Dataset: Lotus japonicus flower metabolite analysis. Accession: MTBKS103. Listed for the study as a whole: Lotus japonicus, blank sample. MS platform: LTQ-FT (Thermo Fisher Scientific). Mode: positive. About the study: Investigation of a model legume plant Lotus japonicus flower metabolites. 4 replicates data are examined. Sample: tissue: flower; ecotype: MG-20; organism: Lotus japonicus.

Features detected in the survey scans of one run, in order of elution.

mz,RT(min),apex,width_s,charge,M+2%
383.211,23.00,7.4e3,8,-,-
387.163,23.02,1.0e4,9,-,-
294.259,23.03,2.4e3,8,-,-
365.181,23.05,3.3e3,4,-,-
595.145,23.07,7.9e3,12,-,-
295.267,23.07,7.5e3,88,-,-
260.113,23.10,8.2e3,3,-,-
253.220,23.10,5.1e3,2,-,-
422.202,23.11,5.4e3,8,-,-
411.197,23.11,4.8e3,8,-,-
414.140,23.11,4.0e3,7,-,-
899.206,23.13,8.9e3,11,1,-
318.155,23.15,2.4e3,7,-,-
271.187,23.18,1.7e4,3,-,-
267.236,23.18,4.5e3,38,-,-
812.197,23.25,6.8e3,6,-,-
224.186,23.25,7.4e3,14,-,-
261.131,23.25,3.0e3,12,-,-
873.162,23.25,2.7e3,8,-,-
322.295,23.25,2.4e3,25,-,-
811.193,23.26,1.0e4,9,-,-
790.183,23.26,3.2e3,9,-,-
294.259,23.26,2.7e3,15,-,-
253.220,23.32,1.5e3,6,-,-
285.209,23.34,7.2e3,3,-,-
207.159,23.34,6.1e3,33,-,-
224.186,23.34,5.3e3,31,-,-
324.207,23.36,1.9e3,6,-,-
280.248,23.36,1.1e3,6,-,-
436.342,23.37,2.9e3,16,-,-
392.288,23.40,2.5e3,22,-,-
271.187,23.43,1.1e4,3,-,-
277.138,23.43,9.9e3,3,-,-
271.188,23.51,2.7e3,8,-,-
819.221,23.54,1.5e4,8,1,-
819.187,23.57,2.1e3,3,-,-
300.197,23.59,6.1e3,17,-,-
239.149,23.60,2.2e3,8,-,-
356.156,23.63,1.6e4,9,-,-
527.137,23.64,3.3e3,5,-,-
392.287,23.67,2.7e3,6,-,-
339.129,23.67,2.3e3,3,-,-
250.209,23.70,5.4e3,44,-,-
277.139,23.71,7.1e3,5,-,-
267.236,23.71,3.8e3,8,-,-
296.170,23.73,3.8e3,4,-,-
279.155,23.73,3.2e3,5,-,-
595.168,23.74,3.1e3,5,-,-
240.181,23.76,2.4e3,3,-,-
819.220,23.81,5.7e3,5,-,-
1023.310,23.83,8.4e3,5,-,-
799.257,23.86,5.7e3,3,-,-
453.296,23.89,9.6e3,8,-,-
246.124,23.90,1.0e4,10,-,-
799.258,23.95,7.1e3,7,-,-
271.187,24.03,1.4e4,3,-,-
977.306,24.10,3.2e3,5,-,-
449.108,24.11,2.9e3,5,-,-
795.199,24.13,7.3e3,8,1,-
239.149,24.17,3.1e3,11,-,-
392.288,24.17,1.9e3,10,-,-
261.131,24.17,1.6e3,7,-,-
266.228,24.17,1.4e3,5,-,-
285.210,24.18,5.7e3,3,-,-
626.230,24.23,4.3e3,9,-,-
207.159,24.25,5.9e3,21,-,-
279.154,24.28,6.2e3,3,-,-
277.140,24.29,6.6e3,8,-,-
614.181,24.34,7.8e3,48,-,-
382.171,24.34,8.9e3,8,-,-
436.343,24.36,3.0e3,18,-,-
643.152,24.36,2.6e3,6,-,-
389.051,24.37,5.6e3,9,-,-
613.159,24.37,2.0e3,7,-,-
253.221,24.39,1.4e3,9,-,-
294.259,24.41,2.8e3,32,-,-
635.160,24.41,2.3e3,14,-,-
301.035,24.41,2.3e3,4,-,-
796.201,24.44,6.4e3,10,-,-
422.203,24.44,2.4e3,6,-,-
449.108,24.51,1.1e4,7,-,-
331.103,24.51,9.6e3,9,-,-
448.195,24.51,6.2e3,9,-,-
322.296,24.51,1.8e3,16,-,-
279.154,24.52,5.8e3,3,-,-
596.170,24.54,8.7e3,58,-,-
579.204,24.54,4.4e3,7,-,-
643.152,24.56,8.0e3,7,1,-
562.177,24.56,2.8e3,4,-,-
301.204,24.57,8.7e3,3,-,-
613.177,24.57,1.7e4,58,-,-
784.152,24.57,6.8e3,6,-,-
392.288,24.57,2.2e3,12,-,-
305.155,24.59,1.7e4,3,-,-
363.140,24.61,7.6e3,10,-,-
635.160,24.61,2.8e3,22,-,-
322.295,24.61,2.2e3,4,-,-
305.156,24.65,1.1e4,2,-,-
253.220,24.66,1.7e3,6,-,-
577.156,24.67,2.0e3,6,-,-
348.165,24.69,2.5e3,4,-,-
260.114,24.70,6.3e3,2,-,-
613.158,24.72,1.9e3,14,-,-
597.172,24.72,1.9e3,5,-,-
346.150,24.74,9.7e3,10,-,-
617.149,24.74,6.7e3,25,-,-
883.211,24.74,9.7e3,11,1,-
410.091,24.74,6.4e3,8,-,-
322.295,24.74,2.6e3,11,-,-
239.149,24.76,2.2e3,34,-,-
375.093,24.79,5.4e3,8,-,-
789.212,24.79,4.0e3,7,-,-
595.148,24.79,2.2e3,12,-,-
597.173,24.87,1.8e3,4,-,-
803.227,24.90,1.8e4,9,1,-
382.171,24.90,1.2e4,8,-,-
784.153,24.90,5.0e3,7,-,-
803.194,24.90,2.3e3,5,-,-
332.098,24.96,5.3e3,10,-,-
322.295,24.96,2.2e3,6,-,-
285.210,24.97,2.2e3,23,-,-
301.204,25.00,6.9e3,3,-,-
635.158,25.00,3.7e3,6,-,-
260.114,25.00,3.6e3,3,-,-
312.165,25.04,1.6e4,10,-,-
376.197,25.04,1.9e3,4,-,-
798.168,25.06,1.2e4,8,-,-
266.228,25.06,2.0e3,4,-,-
277.140,25.06,1.9e3,4,-,-
613.157,25.06,1.5e3,5,-,-
317.120,25.07,9.5e3,3,-,-
643.152,25.07,4.7e3,7,-,-
799.173,25.09,6.2e3,7,-,-
476.178,25.09,2.5e3,6,-,-
239.149,25.12,2.2e3,17,-,-
240.181,25.14,1.6e4,3,-,-
224.186,25.14,6.5e3,140,-,-
322.296,25.14,2.2e3,9,-,-
595.147,25.14,1.7e3,4,-,-
360.166,25.19,5.5e3,9,-,-
392.288,25.19,2.0e3,29,-,-
250.208,25.20,1.3e4,3,-,-
803.226,25.24,1.1e4,8,1,-
614.181,25.24,2.2e3,15,-,-
617.150,25.27,2.2e3,5,-,-
617.148,25.32,3.6e3,2,-,-
301.205,25.32,1.8e3,15,-,-
239.149,25.37,1.2e4,3,-,-
718.294,25.39,1.3e4,7,1,-
444.208,25.41,3.1e3,8,-,-
285.211,25.42,6.2e3,4,-,-
798.168,25.43,7.8e3,7,-,-
253.221,25.46,3.2e3,7,-,-
322.295,25.48,2.6e3,19,-,-
381.133,25.50,5.3e3,8,-,-
536.198,25.51,1.9e3,4,-,-
354.116,25.53,3.1e3,7,-,-
436.343,25.53,3.1e3,24,-,-
349.161,25.55,8.3e3,10,-,-
643.152,25.55,4.0e3,8,-,-
294.259,25.55,2.5e3,9,-,-
329.237,25.57,2.5e3,8,-,-
362.181,25.58,1.1e4,9,-,-
367.137,25.62,2.3e3,5,-,-
239.149,25.62,2.1e3,4,-,-
332.098,25.63,3.0e3,6,-,-
368.096,25.65,1.2e4,9,-,-
363.133,25.67,5.2e3,9,-,-
365.157,25.73,1.0e4,2,-,-
350.187,25.76,3.7e3,9,-,-
256.176,25.77,1.6e4,3,-,-
346.231,25.78,3.4e3,4,-,-
294.259,25.79,1.8e3,6,-,-
718.295,25.80,3.4e3,13,-,-
271.188,25.82,1.1e4,3,-,-
499.145,25.83,4.3e3,5,-,-
482.130,25.85,4.4e3,8,-,-
392.288,25.85,2.3e3,4,-,-
536.199,25.88,2.6e3,4,-,-
240.181,25.91,1.2e4,3,-,-
285.209,25.91,6.3e3,2,-,-
329.238,25.92,4.0e3,6,-,-
239.149,25.97,2.4e3,18,-,-
324.206,25.98,7.6e3,3,-,-
479.083,26.02,6.8e3,25,-,-
439.138,26.02,4.7e3,8,-,-
285.211,26.05,5.2e3,3,-,-
436.343,26.05,2.3e3,14,-,-
476.177,26.06,6.0e3,9,-,-
329.237,26.08,2.0e3,15,-,-
294.259,26.10,2.6e3,16,-,-
253.220,26.10,1.5e3,5,-,-
617.149,26.11,4.2e3,4,-,-
649.139,26.11,3.4e3,9,-,-
935.270,26.13,1.2e3,4,-,-
261.133,26.15,7.7e3,2,-,-
324.207,26.15,6.5e3,3,-,-
392.288,26.18,2.4e3,14,-,-
614.181,26.19,4.4e3,7,-,-
617.149,26.21,5.0e3,6,-,-
